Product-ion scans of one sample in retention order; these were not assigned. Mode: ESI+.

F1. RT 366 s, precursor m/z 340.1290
idx|Peak m/z|rel. int.
1|102.0909|82
2|167.0609|71
3|195.0556|79
4|280.1423|999
5|281.1490|184
6|283.2630|675
7|284.2639|159

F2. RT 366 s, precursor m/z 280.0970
idx|Peak m/z|rel. int.
1|144.1015|104
2|145.1050|113
3|201.0477|149
4|236.1512|115
5|237.1019|208
6|237.1528|455
7|261.1520|999
8|262.1546|180
9|265.0966|147
10|280.0950|351

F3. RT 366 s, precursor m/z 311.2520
idx|Peak m/z|rel. int.
1|209.1031|78
2|210.0934|174
3|222.0794|199
4|237.1017|999
5|238.1065|211
6|241.1173|67
7|255.1123|182
8|265.0988|757
9|266.1005|131
10|283.1164|61

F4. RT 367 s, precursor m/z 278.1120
idx|Peak m/z|rel. int.
1|144.1021|234
2|162.1142|41
3|201.0446|40
4|235.1689|46
5|236.1497|497
6|237.1510|61
7|260.1493|999
8|261.1519|132

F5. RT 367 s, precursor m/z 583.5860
idx|Peak m/z|rel. int.
1|127.1114|39
2|184.1698|999
3|185.1727|139
4|382.3680|95
5|564.5461|51
6|565.5337|101
7|566.5358|49

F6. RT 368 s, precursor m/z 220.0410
idx|Peak m/z|rel. int.
1|136.9834|563
2|167.0583|999
3|181.0997|466
4|191.0666|437
5|218.0871|588

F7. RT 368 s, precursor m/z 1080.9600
idx|Peak m/z|rel. int.
1|278.1592|76
2|482.3808|50
3|500.3736|63
4|500.3940|222
5|501.3923|57
6|540.3893|999
7|541.3678|67
8|541.3922|317
9|542.3696|36
10|542.3970|55

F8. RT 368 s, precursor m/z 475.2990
idx|Peak m/z|rel. int.
1|144.1016|74
2|236.1493|879
3|237.1525|112
4|415.2832|57
5|456.3687|999
6|457.3047|246
7|457.3728|477
8|458.3111|78
9|458.3696|81
10|475.3043|593

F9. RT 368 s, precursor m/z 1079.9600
idx|Peak m/z|rel. int.
1|260.1470|42
2|278.1614|79
3|482.3819|92
4|500.3940|445
5|501.3908|55
6|540.3881|999
7|541.3965|286
8|542.3890|68

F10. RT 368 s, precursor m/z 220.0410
idx|Peak m/z|rel. int.
1|168.0656|405
2|179.0873|351
3|180.0900|447
4|181.0908|641
5|204.0869|351
6|205.0724|322
7|206.1088|999
8|217.0649|423
9|218.0742|401
10|218.0856|281

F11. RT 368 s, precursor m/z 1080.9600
idx|Peak m/z|rel. int.
1|236.1521|38
2|237.1434|38
3|260.1501|48
4|278.1639|74
5|482.3848|235
6|483.3850|66
7|500.3930|999
8|501.3994|257
9|540.3889|599
10|541.3896|302

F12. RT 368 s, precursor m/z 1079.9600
idx|Peak m/z|rel. int.
1|278.1575|47
2|482.3814|201
3|483.3861|33
4|500.3915|999
5|500.4315|42
6|501.3970|190
7|540.3878|693
8|541.3880|218
9|582.5529|47

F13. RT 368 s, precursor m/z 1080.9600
idx|Peak m/z|rel. int.
1|236.1431|66
2|236.1564|49
3|482.3875|226
4|483.3885|120
5|500.3932|999
6|501.3951|245
7|540.3683|110
8|540.3897|324
9|541.3997|149
10|582.5558|61

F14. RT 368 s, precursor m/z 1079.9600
idx|Peak m/z|rel. int.
1|236.1416|31
2|278.1663|63
3|482.3560|37
4|482.3799|257
5|483.3922|50
6|500.3949|999
7|501.3834|36
8|501.4022|91
9|540.3871|428
10|541.3934|142

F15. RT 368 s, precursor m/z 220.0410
idx|Peak m/z|rel. int.
1|105.0684|785
2|164.1172|541
3|181.0770|780
4|181.1052|763
5|195.1206|734
6|205.0950|734
7|206.1098|612
8|207.1095|999
9|209.1119|616
10|218.0644|663

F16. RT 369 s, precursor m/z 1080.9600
idx|Peak m/z|rel. int.
1|236.1434|50
2|482.3767|196
3|482.3981|51
4|483.3935|58
5|500.3940|999
6|501.3961|332
7|540.3826|195
8|541.3661|50
9|541.3993|66
10|582.5573|79

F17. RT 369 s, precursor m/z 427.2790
idx|Peak m/z|rel. int.
1|228.1611|30
2|256.1932|71
3|353.2211|36
4|371.2326|34
5|409.2849|999
6|410.2886|264
7|411.2917|44

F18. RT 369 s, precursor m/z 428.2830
idx|Peak m/z|rel. int.
1|228.1607|58
2|256.1929|69
3|353.2213|62
4|371.2366|38
5|409.2845|999
6|410.2880|462
7|411.2869|48
8|413.3149|54

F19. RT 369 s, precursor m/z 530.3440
idx|Peak m/z|rel. int.
1|136.0620|999
2|137.0631|55

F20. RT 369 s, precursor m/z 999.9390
idx|Peak m/z|rel. int.
1|236.1478|84
2|482.3820|211
3|483.3899|44
4|500.3928|999
5|501.3969|270
6|502.4032|33

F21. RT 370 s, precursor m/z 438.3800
idx|Peak m/z|rel. int.
1|145.0647|464
2|183.1170|349
3|186.1823|999
4|227.1213|491
5|338.1786|447
6|351.3117|341
7|420.2685|306
8|421.2777|758
9|423.2651|769
10|423.2850|664

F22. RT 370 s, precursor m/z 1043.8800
idx|Peak m/z|rel. int.
1|104.1080|84
2|184.0740|223
3|504.3425|178
4|505.3466|52
5|522.3564|999
6|523.3583|268
7|524.3635|43

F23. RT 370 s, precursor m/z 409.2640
idx|Peak m/z|rel. int.
1|161.0936|447
2|201.1292|455
3|227.1412|532
4|229.1990|512
5|253.1909|480
6|267.1709|999
7|281.1200|536
8|297.2518|455
9|369.2738|549
10|393.3090|801

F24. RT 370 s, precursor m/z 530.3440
idx|Peak m/z|rel. int.
1|136.0621|999
2|137.0657|58

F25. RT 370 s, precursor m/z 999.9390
idx|Peak m/z|rel. int.
1|236.1454|105
2|318.2242|40
3|380.0518|35
4|482.3866|280
5|483.3811|37
6|500.3947|999
7|501.3942|237
8|558.2654|34
9|984.5783|44

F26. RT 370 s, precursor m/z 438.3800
idx|Peak m/z|rel. int.
1|165.0915|218
2|186.1885|268
3|377.2628|187
4|392.3514|412
5|404.3514|673
6|405.2578|170
7|421.2759|191
8|422.3633|999
9|423.2707|742
10|423.3598|342

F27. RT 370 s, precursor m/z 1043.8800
idx|Peak m/z|rel. int.
1|104.1065|77
2|184.0736|172
3|504.3454|72
4|522.3554|999
5|523.3620|245

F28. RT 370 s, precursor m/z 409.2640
idx|Peak m/z|rel. int.
1|81.0693|389
2|223.1442|288
3|225.1297|436
4|283.1712|440
5|285.1788|395
6|287.0473|283
7|391.2963|999
8|393.3089|387
9|394.2555|363
10|395.3657|515

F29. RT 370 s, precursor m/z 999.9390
idx|Peak m/z|rel. int.
1|248.0885|145
2|249.0928|98
3|268.8312|103
4|389.1653|73
5|482.3784|350
6|484.4031|103
7|500.3928|999
8|501.3971|345
9|502.3983|50
10|522.2067|57

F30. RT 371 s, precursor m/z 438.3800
idx|Peak m/z|rel. int.
1|186.1855|135
2|253.1692|181
3|392.3527|609
4|393.3540|140
5|404.3533|598
6|405.3545|131
7|422.3618|999
8|423.2626|320
9|423.2927|114
10|423.3650|212

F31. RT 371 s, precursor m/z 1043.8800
idx|Peak m/z|rel. int.
1|104.1079|86
2|184.0738|326
3|185.0770|50
4|504.3382|69
5|504.3604|80
6|505.3382|56
7|522.3539|999
8|523.3604|369
9|524.3605|57
10|603.2697|49

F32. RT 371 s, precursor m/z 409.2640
idx|Peak m/z|rel. int.
1|185.1312|210
2|214.1406|209
3|223.1393|211
4|239.1741|200
5|283.1721|429
6|363.3060|205
7|390.3404|212
8|391.2980|999
9|393.2773|261
10|395.3621|279

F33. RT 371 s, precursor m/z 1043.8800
idx|Peak m/z|rel. int.
1|104.1073|171
2|184.0750|92
3|308.2969|62
4|379.3411|57
5|501.2817|59
6|504.3377|339
7|522.3543|999
8|523.3376|112
9|523.3651|86
10|871.3615|65

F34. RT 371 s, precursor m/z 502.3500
idx|Peak m/z|rel. int.
1|236.1488|28
2|237.1519|19
3|483.3866|35
4|484.3885|10
5|502.3472|999

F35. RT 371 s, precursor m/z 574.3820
idx|Peak m/z|rel. int.
1|162.0771|136
2|180.0877|999
3|181.0901|79
4|474.1881|66

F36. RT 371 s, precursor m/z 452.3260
idx|Peak m/z|rel. int.
1|294.2776|110
2|388.3192|175
3|398.3042|87
4|404.3158|324
5|405.3193|95
6|413.3775|104
7|416.3150|301
8|417.3167|97
9|434.3260|999
10|435.3278|284

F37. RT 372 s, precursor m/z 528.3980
idx|Peak m/z|rel. int.
1|136.0616|162
2|236.1482|122
3|260.1474|446
4|261.1515|93
5|278.1600|999
6|279.1630|150
7|380.2584|57
8|468.3694|164
9|486.3771|93
10|492.3112|85

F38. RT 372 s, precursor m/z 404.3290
idx|Peak m/z|rel. int.
1|190.1254|171
2|209.1294|173
3|265.1611|125
4|344.3339|145
5|358.2709|234
6|365.2082|264
7|386.2700|999
8|387.2684|275
9|388.2805|262
10|389.2850|193

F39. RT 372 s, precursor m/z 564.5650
idx|Peak m/z|rel. int.
1|182.1533|617
2|183.1569|116
3|184.1670|163
4|270.0747|479
5|368.3511|277
6|420.3089|999
7|421.3098|179
8|523.3137|114
9|525.2950|144
10|547.5195|112

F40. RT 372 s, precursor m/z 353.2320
idx|Peak m/z|rel. int.
1|169.0154|596
2|169.0947|586
3|183.0311|669
4|185.0092|999
5|225.0784|736
6|235.1516|669
7|239.0896|835
8|261.2242|785
9|311.1138|763
10|337.1708|554

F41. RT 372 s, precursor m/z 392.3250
idx|Peak m/z|rel. int.
1|184.1357|248
2|185.1311|210
3|249.1643|317
4|277.2194|233
5|332.3299|264
6|350.1631|322
7|351.1630|981
8|352.1627|271
9|353.1617|999
10|355.1611|267

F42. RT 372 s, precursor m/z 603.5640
idx|Peak m/z|rel. int.
1|93.0712|131
2|111.0787|78
3|139.0751|124
4|247.2414|71
5|265.2503|70
6|567.3234|422
7|568.3287|264
8|585.3343|999
9|586.3388|393
10|587.3358|180

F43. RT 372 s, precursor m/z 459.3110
idx|Peak m/z|rel. int.
1|243.1851|92
2|255.1837|41
3|409.2823|182
4|427.2950|384
5|428.2950|106
6|440.3116|72
7|441.3110|999
8|442.2931|63
9|442.3131|240
10|443.3118|99

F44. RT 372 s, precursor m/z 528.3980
idx|Peak m/z|rel. int.
1|136.0597|230
2|236.1531|106
3|260.1489|454
4|278.1602|999
5|279.1568|83
6|460.2765|116
7|486.3784|142
8|492.3089|258
9|493.3114|121
10|511.3278|93

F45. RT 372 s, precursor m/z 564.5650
idx|Peak m/z|rel. int.
1|182.1533|999
2|183.1553|132
3|184.1691|140
4|366.3715|169
5|368.3505|212
6|406.2948|114
7|420.3094|732
8|421.3159|113
9|519.3142|197
10|520.3088|221

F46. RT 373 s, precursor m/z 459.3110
idx|Peak m/z|rel. int.
1|243.1861|46
2|409.2792|75
3|410.2847|39
4|427.2916|114
5|428.2947|77
6|440.3107|59
7|441.3094|819
8|442.3132|190
9|443.3184|59
10|459.3173|999

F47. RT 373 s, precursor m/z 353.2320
idx|Peak m/z|rel. int.
1|239.0948|155
2|243.2071|134
3|261.2185|374
4|266.9968|999
5|267.9985|212
6|286.1338|189
7|312.2868|121
8|315.2307|588
9|337.2224|116
10|353.2319|392

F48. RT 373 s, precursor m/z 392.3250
idx|Peak m/z|rel. int.
1|105.0677|377
2|123.1137|370
3|151.1257|719
4|171.1177|478
5|185.1292|391
6|249.1657|513
7|277.2150|999
8|350.1606|415
9|351.1592|939
10|353.1622|367

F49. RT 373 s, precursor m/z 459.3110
idx|Peak m/z|rel. int.
1|243.1792|53
2|263.2383|73
3|402.2921|44
4|409.2838|54
5|427.2940|201
6|431.2965|66
7|441.2705|81
8|441.3090|999
9|442.3110|230
10|443.2996|52

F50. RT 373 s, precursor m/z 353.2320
idx|Peak m/z|rel. int.
1|95.0880|116
2|109.1000|135
3|119.0839|173
4|258.1390|117
5|261.2162|229
6|266.9960|258
7|282.1369|118
8|309.2225|127
9|312.2876|176
10|315.2342|999

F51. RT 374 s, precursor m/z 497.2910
idx|Peak m/z|rel. int.
1|144.1019|32
2|236.1495|479
3|371.2198|45
4|482.3849|999
5|483.3874|55
6|497.2874|271

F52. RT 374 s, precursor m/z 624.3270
idx|Peak m/z|rel. int.
1|491.2444|943
2|564.2682|999

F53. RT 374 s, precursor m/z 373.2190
idx|Peak m/z|rel. int.
1|207.1132|437
2|229.1697|553
3|250.1754|430
4|251.1792|385
5|271.2156|791
6|299.2097|999
7|307.2394|433
8|333.1604|480
9|335.1636|420
10|341.2146|470

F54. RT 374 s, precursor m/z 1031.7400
idx|Peak m/z|rel. int.
1|389.1747|465
2|617.3159|999
3|618.3085|349
4|639.1564|232
5|665.3896|249
6|803.4369|589
7|804.4373|327
8|971.5387|426
9|971.5739|355
10|1031.7368|266

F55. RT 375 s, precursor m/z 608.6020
idx|Peak m/z|rel. int.
1|210.1855|999
2|211.1826|94
3|270.0739|178
4|272.1008|92
5|382.3651|74
6|549.3533|260
7|551.3345|77
8|566.2819|124
9|590.5529|86
10|591.5440|76

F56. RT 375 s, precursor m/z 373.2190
idx|Peak m/z|rel. int.
1|155.0853|534
2|195.1160|582
3|209.1300|688
4|211.1520|592
5|249.1644|999
6|250.1722|569
7|251.1824|586
8|285.0974|520
9|293.2254|496
10|334.1656|494

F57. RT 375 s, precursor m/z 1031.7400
idx|Peak m/z|rel. int.
1|389.1713|224
2|437.2416|176
3|550.1742|161
4|595.2434|259
5|617.3139|189
6|639.1634|999
7|665.3652|181
8|679.3864|195
9|874.4803|210
10|972.5392|215

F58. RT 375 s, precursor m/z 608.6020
idx|Peak m/z|rel. int.
1|192.1410|124
2|210.1855|999
3|211.1818|97
4|263.0718|72
5|330.2759|74
6|382.3648|78
7|549.3376|154
8|566.2781|105
9|591.5449|144
10|592.3248|76

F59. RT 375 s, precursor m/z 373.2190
idx|Peak m/z|rel. int.
1|198.1304|458
2|211.1245|468
3|211.1468|319
4|249.1649|999
5|251.1804|381
6|293.2179|386
7|331.2356|277
8|337.2183|361
9|354.3044|495
10|357.2044|551

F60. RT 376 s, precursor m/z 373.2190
idx|Peak m/z|rel. int.
1|105.0667|362
2|131.0857|331
3|223.1483|314
4|249.1642|999
5|251.1717|223
6|293.2243|327
7|302.1883|352
8|307.2407|257
9|354.2988|303
10|357.2048|255

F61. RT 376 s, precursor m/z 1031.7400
idx|Peak m/z|rel. int.
1|282.9318|229
2|538.0886|487
3|538.1102|211
4|569.2290|114
5|638.1529|468
6|639.1702|999
7|650.3262|107
8|653.2414|109
9|654.2241|143
10|818.2947|141

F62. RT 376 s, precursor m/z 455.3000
idx|Peak m/z|rel. int.
1|179.0676|216
2|406.3651|187
3|413.3795|999
4|414.3764|342
5|415.3888|157
6|418.3665|213
7|419.3752|158
8|436.3696|191
9|437.3834|294
10|440.3182|159

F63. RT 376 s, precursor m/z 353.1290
idx|Peak m/z|rel. int.
1|156.9813|45
2|167.0648|70
3|170.9960|126
4|195.0562|67
5|280.1453|999
6|281.1472|231
7|295.2078|112
8|297.1018|51
9|311.1151|175
10|313.1181|49

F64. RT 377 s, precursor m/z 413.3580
idx|Peak m/z|rel. int.
1|97.0666|363
2|109.0660|411
3|119.0894|258
4|147.1143|268
5|191.1866|242
6|241.1943|290
7|255.2104|277
8|283.2328|249
9|395.3036|261
10|395.3655|999

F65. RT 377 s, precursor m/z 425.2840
idx|Peak m/z|rel. int.
1|283.1693|516
2|348.2913|405
3|362.2725|605
4|378.3026|466
5|385.2326|533
6|387.1971|431
7|406.2593|424
8|407.2939|999
9|409.2811|598
10|409.3097|475

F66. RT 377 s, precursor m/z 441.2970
idx|Peak m/z|rel. int.
1|161.1307|42
2|187.1870|45
3|422.3250|90
4|423.2668|298
5|423.2961|112
6|424.2696|84
7|424.2933|49
8|425.2910|58
9|425.3161|54
10|441.3032|999

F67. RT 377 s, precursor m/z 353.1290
idx|Peak m/z|rel. int.
1|156.9799|129
2|166.0597|122
3|170.9961|106
4|173.0943|116
5|201.0408|155
6|211.1519|156
7|280.1453|999
8|311.1074|125
9|311.1250|119
10|315.2285|106

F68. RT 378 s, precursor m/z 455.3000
idx|Peak m/z|rel. int.
1|200.2000|277
2|342.2649|163
3|410.3295|267
4|413.3766|999
5|414.3810|319
6|428.3318|130
7|428.3481|190
8|438.3204|148
9|439.2865|264
10|441.3101|182

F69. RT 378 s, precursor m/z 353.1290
idx|Peak m/z|rel. int.
1|165.1290|506
2|180.9763|568
3|215.1768|506
4|245.2249|418
5|255.1949|655
6|280.1393|999
7|298.1612|649
8|311.0293|845
9|327.3042|487
10|337.2231|416

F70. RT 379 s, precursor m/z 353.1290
idx|Peak m/z|rel. int.
1|109.1015|493
2|173.0978|999
3|255.1298|557
4|259.3020|621
5|286.1341|500
6|302.2025|578
7|313.2171|500
8|334.2234|541
9|335.2425|778
10|336.2647|592

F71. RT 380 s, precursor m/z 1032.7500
idx|Peak m/z|rel. int.
1|389.1787|674
2|557.2926|146
3|605.3674|220
4|617.3138|999
5|618.3168|296
6|665.3866|434
7|803.4386|487
8|804.4432|280
9|971.5565|207
10|972.5539|150

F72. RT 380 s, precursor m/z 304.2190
idx|Peak m/z|rel. int.
1|98.0612|773
2|109.1016|999
3|123.1134|576
4|159.1190|671
5|161.1286|706
6|163.1452|744
7|209.1287|569
8|279.2144|620
9|288.2433|596
10|304.2170|588

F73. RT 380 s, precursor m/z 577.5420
idx|Peak m/z|rel. int.
1|81.0706|83
2|135.1155|82
3|149.1358|86
4|265.2552|116
5|317.1867|92
6|420.3090|999
7|421.3155|199
8|537.2836|351
9|538.2827|116
10|539.2947|85

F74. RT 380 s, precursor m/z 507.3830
idx|Peak m/z|rel. int.
1|119.0451|137
2|249.1692|121
3|282.2748|302
4|300.2877|287
5|381.2575|129
6|465.2980|999
7|466.2744|153
8|466.3038|415
9|467.2777|173
10|467.3107|368

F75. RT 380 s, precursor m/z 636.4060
idx|Peak m/z|rel. int.
1|216.0592|82
2|422.3187|113
3|423.3247|145
4|450.1549|186
5|451.1584|153
6|482.3615|999
7|483.3691|297
8|604.3129|127
9|618.3598|77
10|619.3596|104

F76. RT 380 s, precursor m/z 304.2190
idx|Peak m/z|rel. int.
1|105.0695|312
2|109.0964|377
3|232.2216|453
4|234.1075|443
5|247.1446|768
6|271.1394|999
7|271.1567|364
8|272.1454|315
9|285.1623|273
10|292.1440|305

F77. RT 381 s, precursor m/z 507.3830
idx|Peak m/z|rel. int.
1|381.2583|242
2|447.2652|210
3|447.2923|271
4|465.2984|999
5|466.2957|467
6|467.3083|504
7|468.3153|220
8|469.2797|310
9|469.3297|230
10|489.1656|235

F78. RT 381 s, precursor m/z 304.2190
idx|Peak m/z|rel. int.
1|95.0870|813
2|185.1791|815
3|204.0256|652
4|222.0383|632
5|262.2270|960
6|267.0021|754
7|272.2736|999
8|275.1526|622
9|275.2007|611
10|286.1167|591

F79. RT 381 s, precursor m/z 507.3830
idx|Peak m/z|rel. int.
1|447.2523|244
2|465.2816|999
3|465.3048|469
4|466.2920|781
5|466.3168|307
6|467.2927|208
7|468.2883|206
8|489.3599|253
9|490.3221|304
10|492.3127|238

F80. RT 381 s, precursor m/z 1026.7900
idx|Peak m/z|rel. int.
1|123.1171|999
2|169.1213|638
3|463.2803|728
4|569.1975|597
5|573.2521|673
6|673.3452|486
7|675.3320|880
8|733.4316|630
9|845.4686|532
10|961.4452|837

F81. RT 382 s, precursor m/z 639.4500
idx|Peak m/z|rel. int.
1|375.2994|39
2|421.3095|93
3|446.3330|155
4|474.3312|77
5|492.3401|999
6|493.3448|246

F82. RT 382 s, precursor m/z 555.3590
idx|Peak m/z|rel. int.
1|279.2234|261
2|279.2369|327
3|301.1154|327
4|343.1339|999
5|495.3386|315
6|537.3287|490
7|538.3365|309
8|540.2366|428
9|553.5448|272

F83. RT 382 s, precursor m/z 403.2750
idx|Peak m/z|rel. int.
1|102.0377|434
2|149.0743|776
3|265.1579|189
4|266.2474|519
5|281.1523|206
6|283.1631|192
7|308.2569|996
8|326.2665|999
9|327.2697|358
10|385.2834|189

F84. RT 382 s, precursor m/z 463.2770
idx|Peak m/z|rel. int.
1|177.1008|60
2|241.1440|156
3|298.1146|67
4|378.1978|62
5|419.2610|50
6|421.2452|85
7|423.3687|57
8|425.3094|56
9|444.3190|63
10|463.2755|999

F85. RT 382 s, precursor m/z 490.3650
idx|Peak m/z|rel. int.
1|365.2259|11
2|401.3137|6
3|447.2722|10
4|447.2911|9
5|448.2890|178
6|449.2910|46
7|450.3156|8
8|474.3321|5
9|490.3676|999

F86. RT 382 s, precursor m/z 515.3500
idx|Peak m/z|rel. int.
1|227.1598|52
2|236.1482|103
3|261.1263|46
4|381.2123|33
5|424.2192|34
6|449.2019|27
7|477.2677|26
8|496.3990|62
9|497.3996|45
10|515.3506|999

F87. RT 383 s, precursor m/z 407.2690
idx|Peak m/z|rel. int.
1|173.0960|319
2|199.1127|379
3|227.1435|375
4|265.1590|682
5|281.1536|623
6|283.1692|999
7|319.2046|223
8|389.2833|644
9|390.2879|302
10|391.3010|280

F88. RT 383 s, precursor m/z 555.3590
idx|Peak m/z|rel. int.
1|166.0870|200
2|314.1741|176
3|371.2320|145
4|441.2457|493
5|496.3126|164
6|519.2894|166
7|537.3400|181
8|540.2373|999
9|542.2461|153
10|553.5537|255

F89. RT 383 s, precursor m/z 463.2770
idx|Peak m/z|rel. int.
1|240.0999|214
2|308.2015|212
3|350.2686|282
4|383.2160|242
5|414.2548|275
6|421.2507|212
7|421.3000|418
8|426.3102|450
9|444.3149|230
10|463.2758|999

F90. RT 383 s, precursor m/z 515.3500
idx|Peak m/z|rel. int.
1|230.1197|80
2|236.1498|118
3|314.1415|66
4|422.2209|71
5|424.2125|69
6|449.2072|111
7|450.2032|64
8|477.2568|99
9|497.4037|63
10|515.3515|999

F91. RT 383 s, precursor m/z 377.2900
idx|Peak m/z|rel. int.
1|159.1158|329
2|183.1164|470
3|195.1180|293
4|213.1657|315
5|225.1625|261
6|251.1787|792
7|252.1823|513
8|253.1964|264
9|293.2267|999
10|295.2424|282

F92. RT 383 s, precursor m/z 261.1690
idx|Peak m/z|rel. int.
1|95.0851|623
2|105.0710|541
3|109.1048|999
4|135.1172|813
5|145.0985|864
6|149.1300|694
7|161.1318|631
8|163.1465|863
9|189.1567|595
10|243.2104|897

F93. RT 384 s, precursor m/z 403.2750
idx|Peak m/z|rel. int.
1|207.1096|701
2|265.1600|978
3|281.1870|688
4|283.1695|795
5|326.2680|649
6|337.2083|967
7|371.2328|717
8|373.2742|812
9|388.2699|747
10|389.2874|999

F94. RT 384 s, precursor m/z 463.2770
idx|Peak m/z|rel. int.
1|171.1146|625
2|273.1458|770
3|346.1397|678
4|391.2583|638
5|391.2819|741
6|405.2713|999
7|445.1827|968
8|446.3921|713
9|447.2669|730
10|449.3095|625

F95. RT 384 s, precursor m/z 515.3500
idx|Peak m/z|rel. int.
1|178.0877|391
2|286.1407|341
3|423.2028|429
4|423.2236|524
5|424.2084|425
6|449.2055|420
7|450.1955|497
8|477.2598|944
9|477.2848|305
10|515.3562|999

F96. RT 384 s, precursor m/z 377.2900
idx|Peak m/z|rel. int.
1|183.1171|514
2|213.1630|393
3|223.1522|641
4|227.1848|376
5|251.1787|502
6|253.1907|353
7|269.2242|290
8|293.2251|999
9|294.2376|444
10|333.1204|310

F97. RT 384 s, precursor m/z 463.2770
idx|Peak m/z|rel. int.
1|119.0849|310
2|233.1585|498
3|332.2547|314
4|337.1819|380
5|391.2727|357
6|394.2195|486
7|423.2894|369
8|445.2805|405
9|448.2944|388
10|463.2720|999

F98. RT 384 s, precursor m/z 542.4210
idx|Peak m/z|rel. int.
1|144.1024|63
2|236.1494|109
3|260.1500|453
4|261.1532|53
5|278.1605|999
6|279.1632|115
7|482.3845|124
8|483.3879|40
9|500.3948|72

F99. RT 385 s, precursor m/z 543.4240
idx|Peak m/z|rel. int.
1|144.1020|83
2|236.1496|149
3|260.1495|457
4|261.1524|67
5|278.1602|999
6|279.1635|177
7|482.3839|118
8|483.3861|48
9|500.3942|64

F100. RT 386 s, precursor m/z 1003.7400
idx|Peak m/z|rel. int.
1|371.1678|156
2|573.2883|201
3|574.2930|168
4|575.3040|999
5|576.3060|261
6|799.4446|256
7|803.4370|402
8|943.5565|360
9|944.5542|152
10|1001.5655|265

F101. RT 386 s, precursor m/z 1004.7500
idx|Peak m/z|rel. int.
1|371.1767|102
2|575.3046|999
3|576.3074|243
4|799.4451|165
5|800.4427|85
6|803.4404|208
7|804.4412|93
8|943.5626|269
9|944.5629|186
10|1002.5643|102

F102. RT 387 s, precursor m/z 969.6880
idx|Peak m/z|rel. int.
1|573.2875|999
2|574.2897|225
3|575.3021|674
4|767.4190|616
5|801.4251|751
6|802.4269|226
7|803.4427|690
8|855.4303|759
9|856.4397|352
10|909.5140|314

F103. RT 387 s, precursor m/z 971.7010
idx|Peak m/z|rel. int.
1|573.2875|377
2|574.2880|265
3|575.3036|982
4|767.4205|303
5|802.4273|370
6|803.4401|999
7|804.4414|473
8|856.4376|330
9|911.5273|280
10|969.5378|346

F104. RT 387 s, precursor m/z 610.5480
idx|Peak m/z|rel. int.
1|184.1697|726
2|270.0759|999
3|274.1190|245
4|330.2682|278
5|355.0670|267
6|568.3069|311
7|569.3010|259
8|570.3031|248
9|571.3260|338
10|573.2961|588

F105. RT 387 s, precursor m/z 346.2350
idx|Peak m/z|rel. int.
1|121.0976|718
2|156.1407|588
3|178.1558|404
4|199.1431|390
5|208.1739|329
6|237.0974|376
7|265.0950|999
8|285.1500|349
9|307.1930|438
10|331.2941|358

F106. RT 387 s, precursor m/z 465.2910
idx|Peak m/z|rel. int.
1|159.0806|91
2|418.2781|119
3|418.3123|999
4|419.3161|357
5|423.2762|92
6|436.3213|173
7|437.3320|91
8|446.3009|713
9|447.3073|366
10|448.3157|126

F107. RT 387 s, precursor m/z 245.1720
idx|Peak m/z|rel. int.
1|93.0696|865
2|175.1430|999
3|207.1074|540
4|207.1205|792
5|227.1050|893
6|231.1158|771
7|232.1147|514
8|232.1268|895
9|233.1220|851
10|234.1380|556

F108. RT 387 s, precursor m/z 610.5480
idx|Peak m/z|rel. int.
1|184.1815|164
2|270.0756|999
3|303.2288|250
4|330.2809|360
5|342.1243|169
6|454.2027|206
7|479.3725|204
8|568.2942|349
9|569.2802|242
10|573.3035|212

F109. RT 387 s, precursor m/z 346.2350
idx|Peak m/z|rel. int.
1|237.1051|536
2|239.1360|337
3|265.1011|999
4|289.0967|250
5|302.0961|263
6|306.2799|250
7|313.1459|188
8|318.1378|447
9|327.2320|188
10|330.1829|193

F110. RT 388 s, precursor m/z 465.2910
idx|Peak m/z|rel. int.
1|300.1725|86
2|321.2115|76
3|418.3106|999
4|419.3072|263
5|419.3231|201
6|425.2290|87
7|436.3228|143
8|446.3013|724
9|447.3075|363
10|447.3524|74

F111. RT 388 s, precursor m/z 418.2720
idx|Peak m/z|rel. int.
1|119.0877|894
2|157.1017|686
3|161.1332|915
4|171.1193|999
5|215.0999|686
6|237.1220|679
7|263.1618|964
8|296.1378|770
9|303.2345|611
10|403.2616|679

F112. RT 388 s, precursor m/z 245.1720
idx|Peak m/z|rel. int.
1|81.0697|191
2|91.0525|119
3|175.1500|181
4|178.0946|119
5|199.1137|108
6|207.0293|125
7|207.1222|999
8|217.0945|140
9|232.1279|141
10|234.1406|292

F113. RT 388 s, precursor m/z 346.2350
idx|Peak m/z|rel. int.
1|95.0504|470
2|208.1653|563
3|237.1011|436
4|247.1467|657
5|260.1538|402
6|265.0989|999
7|292.0805|503
8|305.2533|838
9|308.2916|443
10|331.0463|422

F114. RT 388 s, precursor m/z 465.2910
idx|Peak m/z|rel. int.
1|407.3009|85
2|418.3080|999
3|419.3130|219
4|420.3187|90
5|425.2184|143
6|436.3203|210
7|446.3068|630
8|447.2868|79
9|447.3089|225
10|448.2895|79

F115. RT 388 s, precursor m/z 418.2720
idx|Peak m/z|rel. int.
1|212.1204|577
2|301.1559|488
3|333.2393|636
4|336.1551|745
5|358.0063|614
6|358.2661|718
7|379.2383|644
8|388.2796|934
9|400.2811|920
10|403.2985|999

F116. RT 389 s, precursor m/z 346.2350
idx|Peak m/z|rel. int.
1|95.0843|76
2|167.0519|86
3|167.0730|76
4|195.0531|151
5|251.1207|999
6|279.1147|589
7|304.2581|87
8|305.0168|99
9|321.1219|83
10|332.1742|72

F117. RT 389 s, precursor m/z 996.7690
idx|Peak m/z|rel. int.
1|86.0999|286
2|109.1006|696
3|123.1143|349
4|127.1104|632
5|133.0975|455
6|151.1138|999
7|169.1238|335
8|183.1433|311
9|311.1715|466
10|377.3081|275

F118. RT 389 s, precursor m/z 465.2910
idx|Peak m/z|rel. int.
1|211.0986|134
2|418.3144|999
3|419.3108|378
4|420.3228|139
5|423.3319|101
6|425.2144|500
7|426.2115|94
8|436.3291|210
9|446.3088|611
10|447.3073|422

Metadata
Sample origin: Lecanicillium psalliotae
Acquired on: Xevo TQ MS
Study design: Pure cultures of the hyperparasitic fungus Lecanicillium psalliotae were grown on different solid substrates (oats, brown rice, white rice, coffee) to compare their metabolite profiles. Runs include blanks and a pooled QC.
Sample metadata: medium: oats; strain: H35
Study: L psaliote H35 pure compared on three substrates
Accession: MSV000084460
